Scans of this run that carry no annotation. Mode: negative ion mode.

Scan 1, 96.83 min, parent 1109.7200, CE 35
[
321.2418 (2)
339.2876 (17)
452.3957 (25)
453.4828 (5)
494.3246 (3)
512.4232 (3)
696.5984 (25)
697.6451 (9)
794.5045 (4)
864.4877 (2)
906.5206 (11)
907.6248 (5)
924.5918 (7)
925.5636 (2)
1072.6567 (4)
1073.7458 (3)
1090.6333 (100)
1091.6382 (52)
]

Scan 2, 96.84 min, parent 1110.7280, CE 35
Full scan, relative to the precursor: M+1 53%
[
339.2737 (13)
340.3341 (2)
452.4064 (20)
453.3680 (6)
494.3594 (2)
512.4373 (3)
696.5425 (19)
697.5737 (9)
698.6827 (4)
794.4879 (3)
908.5394 (10)
909.5397 (3)
926.5449 (6)
927.5833 (2)
1074.7177 (4)
1092.6257 (100)
1093.7109 (40)
]

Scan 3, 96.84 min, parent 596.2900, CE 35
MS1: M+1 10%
[
223.0375 (4)
241.0011 (39)
242.0088 (3)
279.2242 (100)
280.3126 (20)
315.0855 (41)
316.0315 (3)
415.2318 (45)
416.3369 (8)
]

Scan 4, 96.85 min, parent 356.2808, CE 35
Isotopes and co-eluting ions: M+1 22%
[
268.3535 (10)
294.3192 (8)
312.3074 (100)
]

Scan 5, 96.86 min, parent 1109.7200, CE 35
[
321.3456 (2)
339.3300 (18)
452.3944 (26)
453.3320 (7)
494.2743 (3)
512.3726 (4)
696.4962 (28)
697.5197 (11)
794.4431 (4)
906.4631 (11)
907.4816 (5)
924.5134 (6)
1072.6038 (3)
1073.7255 (3)
1090.6288 (100)
1091.6406 (57)
]

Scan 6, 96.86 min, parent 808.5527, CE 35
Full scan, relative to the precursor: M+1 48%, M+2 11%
[
279.2680 (100)
528.5079 (3)
546.3727 (17)
]

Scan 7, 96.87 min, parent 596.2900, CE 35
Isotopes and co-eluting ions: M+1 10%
[
223.1138 (4)
241.0329 (35)
242.0383 (2)
279.2717 (100)
315.0922 (39)
316.1452 (3)
415.2647 (42)
416.3212 (9)
]

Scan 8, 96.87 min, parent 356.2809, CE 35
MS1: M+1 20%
[
268.2814 (10)
294.3507 (8)
312.2774 (100)
]

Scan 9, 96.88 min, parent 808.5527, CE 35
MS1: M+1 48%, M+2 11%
[
279.2524 (100)
528.3854 (4)
546.3750 (15)
547.3746 (3)
]

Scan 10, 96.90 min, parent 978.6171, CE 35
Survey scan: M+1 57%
[
339.3004 (5)
452.3677 (6)
650.5117 (19)
651.5687 (3)
762.5334 (2)
780.4379 (3)
817.5822 (2)
942.6653 (14)
960.5767 (100)
]

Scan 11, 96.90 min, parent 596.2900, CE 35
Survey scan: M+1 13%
[
222.9656 (3)
241.0406 (39)
242.0482 (2)
279.2730 (100)
280.3317 (16)
315.0809 (40)
316.1725 (4)
333.1244 (2)
415.2599 (46)
416.3217 (8)
433.2248 (2)
]

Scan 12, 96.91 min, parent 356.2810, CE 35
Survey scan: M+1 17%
[
268.3458 (10)
294.2764 (8)
312.3080 (100)
]

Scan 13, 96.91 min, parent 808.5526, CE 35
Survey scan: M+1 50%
[
279.2557 (100)
280.3518 (17)
528.3829 (4)
546.4023 (15)
547.3677 (4)
]

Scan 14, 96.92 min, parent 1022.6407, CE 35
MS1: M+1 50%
[
323.2204 (3)
339.2642 (6)
396.3219 (3)
636.4676 (5)
653.3947 (5)
680.4808 (16)
681.5084 (8)
781.4362 (3)
782.6255 (8)
783.6381 (3)
800.5625 (4)
847.4454 (3)
942.5959 (7)
943.6449 (8)
960.6084 (24)
961.6028 (26)
978.6544 (26)
979.6646 (27)
986.5903 (15)
987.5952 (18)
1004.6136 (100)
1005.5826 (98)
]

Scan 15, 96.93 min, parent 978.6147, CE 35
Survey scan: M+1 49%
[
339.3597 (6)
452.3546 (5)
650.5178 (17)
651.4973 (3)
762.4764 (2)
780.5187 (3)
942.5720 (14)
960.5755 (100)
]

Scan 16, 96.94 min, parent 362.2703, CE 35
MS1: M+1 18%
[
141.0717 (3)
149.0256 (3)
155.0715 (16)
233.2773 (10)
245.2120 (10)
247.2147 (8)
261.1569 (66)
263.2554 (12)
273.2383 (8)
300.2820 (32)
304.9146 (13)
335.3553 (5)
344.2470 (100)
345.1252 (6)
346.0434 (7)
]

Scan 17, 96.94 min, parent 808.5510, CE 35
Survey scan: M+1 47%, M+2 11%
[
279.2475 (100)
280.2762 (12)
528.3624 (3)
546.3958 (13)
547.3723 (3)
]

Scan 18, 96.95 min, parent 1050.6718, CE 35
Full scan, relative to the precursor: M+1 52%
[
339.2527 (3)
452.3959 (3)
468.2891 (2)
681.4117 (2)
692.6243 (9)
708.6053 (7)
792.4841 (2)
794.4506 (6)
809.5363 (3)
810.6233 (3)
812.5283 (4)
827.2498 (3)
875.4540 (2)
1014.7191 (11)
1032.5758 (100)
]

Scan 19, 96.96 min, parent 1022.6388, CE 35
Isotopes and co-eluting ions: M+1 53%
[
339.3728 (4)
396.2360 (3)
636.5449 (4)
653.4556 (5)
654.5131 (3)
663.5298 (3)
680.5343 (10)
681.5723 (5)
764.4963 (3)
778.5067 (3)
782.3687 (10)
847.6826 (3)
942.6031 (9)
943.6233 (9)
960.6072 (21)
961.5715 (20)
978.6243 (24)
979.6379 (19)
986.6167 (12)
987.6252 (12)
1004.6132 (100)
1005.5924 (58)
]

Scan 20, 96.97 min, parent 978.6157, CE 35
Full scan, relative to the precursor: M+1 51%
[
339.2707 (4)
452.4819 (5)
650.5474 (18)
651.6028 (2)
678.5759 (2)
762.5727 (3)
780.6163 (3)
942.5884 (16)
960.6204 (100)
]

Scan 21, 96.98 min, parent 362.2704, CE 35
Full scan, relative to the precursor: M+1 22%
[
261.3080 (4)
318.3320 (100)
]

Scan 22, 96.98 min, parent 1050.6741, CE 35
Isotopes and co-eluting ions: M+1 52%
[
339.3262 (4)
452.3789 (3)
468.4529 (3)
681.5603 (2)
692.5799 (10)
693.6308 (5)
708.5659 (9)
709.5503 (5)
794.5237 (4)
795.6100 (2)
810.5446 (4)
812.5116 (3)
1014.6429 (12)
1015.6392 (11)
1032.6533 (100)
1033.6135 (74)
]

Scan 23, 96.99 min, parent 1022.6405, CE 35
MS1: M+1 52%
[
339.3275 (5)
396.2918 (3)
636.4831 (5)
637.6868 (3)
653.3278 (4)
680.5419 (13)
681.5095 (4)
778.4864 (5)
781.8023 (2)
782.5365 (5)
800.6395 (2)
847.6509 (3)
942.6665 (9)
943.6135 (4)
960.7059 (26)
961.6736 (20)
978.6785 (28)
979.6774 (21)
986.6039 (16)
987.6897 (13)
1004.6508 (100)
1005.6199 (70)
]

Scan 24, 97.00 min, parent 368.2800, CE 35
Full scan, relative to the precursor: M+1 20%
[
281.3505 (2)
320.3365 (9)
338.4191 (100)
]

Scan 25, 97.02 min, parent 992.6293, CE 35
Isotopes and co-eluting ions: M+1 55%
[
339.3025 (4)
438.3919 (2)
452.4111 (4)
650.5355 (19)
665.4103 (2)
776.5494 (2)
794.4700 (3)
956.5980 (13)
974.5715 (100)
]

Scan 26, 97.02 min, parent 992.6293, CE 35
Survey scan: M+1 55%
[
339.3422 (4)
452.4282 (4)
650.5420 (21)
651.5427 (10)
817.6403 (2)
956.5922 (14)
957.6055 (8)
974.6411 (100)
975.6007 (53)
]

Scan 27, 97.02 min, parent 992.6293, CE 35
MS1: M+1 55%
[
339.2177 (3)
453.4064 (2)
650.5901 (7)
651.6146 (15)
652.5735 (4)
818.5817 (2)
957.5808 (13)
958.6279 (5)
975.5906 (100)
976.6658 (35)
]

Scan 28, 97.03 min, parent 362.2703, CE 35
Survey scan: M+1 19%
[
318.3781 (100)
344.2382 (2)
]

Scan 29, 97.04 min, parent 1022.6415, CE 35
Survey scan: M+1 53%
[
323.2248 (2)
339.3584 (6)
636.5475 (4)
653.4276 (4)
680.4950 (14)
720.4998 (3)
764.3867 (2)
778.5448 (5)
781.4995 (4)
782.4886 (5)
795.5229 (2)
799.1327 (2)
847.5468 (2)
942.6281 (9)
960.6062 (38)
978.6636 (40)
986.6494 (23)
1004.0328 (28)
1004.7419 (100)
]

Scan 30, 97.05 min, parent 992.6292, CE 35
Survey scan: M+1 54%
[
339.3510 (3)
438.3101 (3)
452.4282 (3)
650.4957 (21)
817.5674 (2)
956.7352 (14)
974.5829 (100)
]

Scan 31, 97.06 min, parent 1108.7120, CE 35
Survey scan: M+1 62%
[
339.2777 (9)
340.3050 (4)
452.4104 (16)
453.3813 (10)
494.3258 (2)
512.3007 (3)
696.5598 (10)
697.5541 (16)
698.6144 (4)
795.6151 (3)
907.5248 (9)
908.5391 (3)
924.8475 (2)
925.6688 (4)
1073.5961 (3)
1091.6691 (100)
1092.6135 (44)
]

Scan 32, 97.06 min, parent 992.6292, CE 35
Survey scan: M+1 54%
[
323.2388 (2)
339.3283 (4)
438.3547 (2)
452.3988 (3)
650.5942 (22)
651.5847 (9)
748.4290 (2)
817.5352 (3)
956.5968 (13)
957.6455 (7)
974.5884 (100)
975.5747 (49)
]

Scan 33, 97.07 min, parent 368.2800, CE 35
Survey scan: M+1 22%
[
294.3657 (9)
320.3262 (9)
324.3351 (2)
338.3339 (100)
]

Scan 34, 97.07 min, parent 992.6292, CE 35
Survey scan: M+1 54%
[
650.5419 (7)
651.5426 (14)
652.5834 (3)
957.5747 (12)
958.6776 (3)
975.5789 (100)
976.6104 (26)
]

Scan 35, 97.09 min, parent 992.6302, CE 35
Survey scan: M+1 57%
[
339.2560 (3)
452.3684 (3)
650.5265 (22)
776.4979 (2)
794.5146 (2)
817.5990 (2)
956.6935 (13)
974.5677 (100)
]

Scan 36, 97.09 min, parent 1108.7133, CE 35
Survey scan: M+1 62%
[
339.2629 (11)
340.3609 (5)
452.3624 (15)
453.3973 (10)
494.2995 (2)
512.4302 (3)
696.5649 (12)
697.5685 (18)
698.5592 (3)
795.4952 (2)
906.5536 (3)
907.5216 (9)
908.5007 (3)
925.5934 (4)
1073.6370 (4)
1091.6396 (100)
1092.6165 (40)
]

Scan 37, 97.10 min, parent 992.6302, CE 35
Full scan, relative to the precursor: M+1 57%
[
323.1116 (2)
339.2830 (3)
438.3792 (2)
452.4094 (4)
650.5270 (26)
651.5518 (9)
665.4619 (2)
794.5983 (2)
817.5613 (2)
956.5985 (13)
957.5795 (7)
974.5808 (100)
975.5902 (54)
]

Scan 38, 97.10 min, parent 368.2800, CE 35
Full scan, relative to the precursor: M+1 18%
[
281.3081 (3)
294.3621 (12)
306.4205 (9)
320.4224 (11)
324.4260 (2)
338.3019 (100)
]

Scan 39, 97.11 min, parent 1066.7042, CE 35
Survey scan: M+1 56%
[
353.2983 (3)
466.4199 (5)
724.5591 (11)
822.7439 (3)
832.5599 (3)
850.5199 (5)
868.5903 (2)
891.6774 (3)
1030.5547 (9)
1048.6244 (100)
]

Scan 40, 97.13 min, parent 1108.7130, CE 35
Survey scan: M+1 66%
[
321.2915 (2)
339.2589 (13)
340.3822 (5)
452.4002 (15)
453.3137 (9)
494.2677 (3)
512.4708 (2)
513.4669 (2)
696.5671 (14)
697.5853 (16)
698.6255 (4)
906.5635 (3)
907.5559 (8)
908.5709 (5)
925.6101 (6)
1073.6984 (4)
1074.7341 (3)
1091.6584 (100)
1092.6311 (50)
]

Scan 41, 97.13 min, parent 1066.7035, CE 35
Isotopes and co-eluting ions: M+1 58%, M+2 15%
[
353.2663 (3)
466.3840 (3)
679.5987 (2)
724.6075 (9)
822.5538 (4)
832.5039 (3)
850.5929 (4)
1030.6907 (10)
1048.5901 (100)
]

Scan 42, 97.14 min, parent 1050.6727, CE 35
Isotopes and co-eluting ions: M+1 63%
[
339.2680 (4)
452.4010 (3)
468.4117 (2)
681.5410 (2)
692.5997 (11)
693.7045 (4)
708.5865 (7)
709.6650 (4)
792.5848 (2)
794.6060 (2)
795.4325 (3)
810.5088 (4)
812.5675 (3)
919.6687 (4)
1014.6599 (13)
1015.7008 (13)
1032.6577 (100)
1033.6326 (74)
]

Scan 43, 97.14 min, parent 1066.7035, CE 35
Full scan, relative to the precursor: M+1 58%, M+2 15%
[
353.3180 (5)
466.4182 (5)
467.4898 (2)
724.4938 (13)
725.5919 (6)
822.5322 (5)
823.5576 (2)
832.4591 (3)
833.5696 (3)
850.5621 (4)
851.6173 (4)
868.6084 (3)
891.6217 (2)
892.7476 (2)
1030.6395 (8)
1031.6487 (8)
1048.7102 (100)
1049.6696 (93)
]

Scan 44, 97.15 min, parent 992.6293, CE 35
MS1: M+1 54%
[
339.3769 (2)
452.4999 (2)
650.5558 (8)
651.5405 (15)
652.5645 (4)
818.6490 (2)
957.5859 (13)
958.6862 (5)
975.6097 (100)
976.6213 (33)
]

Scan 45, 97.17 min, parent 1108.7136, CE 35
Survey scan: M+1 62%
[
339.2472 (12)
452.3413 (20)
494.3969 (2)
512.4404 (3)
696.5228 (24)
906.5316 (9)
924.6683 (6)
1072.6537 (3)
1090.5946 (100)
]

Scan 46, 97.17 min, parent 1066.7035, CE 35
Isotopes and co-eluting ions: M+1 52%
[
353.3429 (4)
466.4921 (6)
724.6981 (9)
822.5526 (4)
832.5217 (3)
850.5472 (5)
868.4564 (3)
891.6718 (3)
1030.6035 (12)
1048.0161 (13)
1048.6757 (100)
]

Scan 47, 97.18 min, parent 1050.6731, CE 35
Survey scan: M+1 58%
[
339.2462 (3)
452.3618 (2)
468.2819 (4)
681.6071 (2)
692.5636 (8)
693.6833 (7)
708.5671 (9)
709.5873 (6)
792.5197 (2)
810.4161 (3)
1014.6019 (10)
1015.7419 (13)
1032.6603 (67)
1033.6221 (100)
]

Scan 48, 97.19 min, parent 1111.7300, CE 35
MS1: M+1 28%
[
339.3453 (13)
340.3380 (4)
452.3698 (18)
453.3806 (6)
494.2155 (3)
696.5913 (17)
697.5048 (9)
698.5374 (3)
866.6295 (3)
908.5381 (9)
909.5944 (5)
926.5718 (6)
927.6117 (3)
1074.6257 (3)
1075.6013 (2)
1092.6350 (100)
1093.6073 (43)
]

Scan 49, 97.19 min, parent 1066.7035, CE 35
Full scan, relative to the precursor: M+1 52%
[
353.3368 (3)
466.4257 (5)
467.4354 (3)
724.6252 (10)
725.6069 (7)
822.4551 (5)
823.5797 (3)
832.4598 (3)
833.5176 (2)
850.5205 (5)
851.6047 (3)
869.7354 (2)
892.6580 (2)
1030.6943 (6)
1031.7307 (8)
1048.6476 (72)
1049.6199 (100)
]

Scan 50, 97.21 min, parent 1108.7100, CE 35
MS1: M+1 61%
[
339.2577 (12)
452.4108 (22)
494.3545 (3)
512.3867 (4)
696.5454 (25)
794.5848 (2)
884.6599 (2)
906.5134 (10)
924.5437 (5)
1072.7605 (3)
1090.5826 (100)
]

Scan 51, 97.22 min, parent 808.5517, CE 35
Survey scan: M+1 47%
[
279.2249 (100)
528.3506 (5)
546.4605 (16)
]

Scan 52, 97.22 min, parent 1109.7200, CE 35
[
321.3120 (2)
339.2469 (18)
452.3858 (26)
453.3925 (6)
494.3782 (3)
512.3655 (4)
696.5521 (28)
697.6246 (10)
753.4349 (2)
794.5676 (3)
884.6748 (3)
906.5475 (10)
907.5497 (5)
924.5698 (7)
925.6112 (2)
1072.6650 (4)
1073.6855 (3)
1090.6499 (100)
1091.6011 (62)
]

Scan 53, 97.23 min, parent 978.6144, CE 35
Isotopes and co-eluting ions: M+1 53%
[
339.2572 (5)
452.3781 (6)
650.5538 (5)
651.6474 (3)
678.5845 (14)
679.6617 (7)
734.4957 (2)
752.5444 (3)
942.5786 (13)
943.6631 (8)
960.6065 (100)
961.6118 (56)
]

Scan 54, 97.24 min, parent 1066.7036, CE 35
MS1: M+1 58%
[
353.3229 (5)
466.4043 (4)
467.4199 (2)
724.5779 (11)
725.5935 (5)
822.5240 (6)
823.5265 (2)
832.4950 (3)
850.5496 (5)
851.5714 (2)
868.5966 (3)
891.6492 (2)
1030.6106 (7)
1031.6770 (6)
1048.6620 (100)
1049.6876 (75)
]

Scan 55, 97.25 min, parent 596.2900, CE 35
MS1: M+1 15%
[
223.0197 (4)
241.0390 (36)
279.2753 (100)
280.3430 (14)
315.1493 (41)
316.1998 (3)
415.2418 (43)
416.2536 (7)
]

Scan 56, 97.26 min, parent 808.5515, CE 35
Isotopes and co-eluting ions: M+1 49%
[
279.2375 (100)
528.3777 (3)
546.5259 (13)
]

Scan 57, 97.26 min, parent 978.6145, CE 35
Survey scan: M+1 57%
[
339.2700 (5)
452.4379 (5)
650.5363 (6)
651.5610 (3)
678.5390 (13)
679.6354 (5)
734.4754 (2)
942.5848 (13)
943.6067 (7)
960.6024 (100)
961.5732 (49)
]

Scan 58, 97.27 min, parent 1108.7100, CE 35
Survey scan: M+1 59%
[
339.2141 (14)
452.3206 (21)
494.3687 (3)
512.4193 (3)
696.5213 (25)
794.5460 (3)
864.6460 (3)
884.6050 (9)
906.5201 (14)
924.6091 (7)
1072.6769 (5)
1090.6674 (100)
]

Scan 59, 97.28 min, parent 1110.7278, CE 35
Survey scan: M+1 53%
[
339.2498 (14)
340.2734 (2)
452.3738 (21)
453.4082 (6)
494.3512 (4)
512.4910 (3)
696.5640 (22)
697.5311 (9)
794.4638 (3)
908.5504 (10)
909.5983 (3)
926.5748 (6)
927.5778 (2)
1074.6671 (5)
1092.6707 (100)
1093.7159 (45)
]

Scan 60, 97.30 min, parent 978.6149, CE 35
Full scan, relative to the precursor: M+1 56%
[
339.2815 (6)
452.3997 (5)
650.5484 (9)
651.5170 (3)
678.5855 (11)
679.5345 (5)
734.4777 (2)
942.6364 (14)
943.5901 (7)
960.6196 (100)
961.5955 (46)
]

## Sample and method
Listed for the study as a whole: food metagenome, blank sample
MS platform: LTQ-FT (Thermo Fisher Scientific)
Sample: food: Natto; organism: food metagenome
Project: Untargeted metabolome analysis of foods using LC-MS (1)
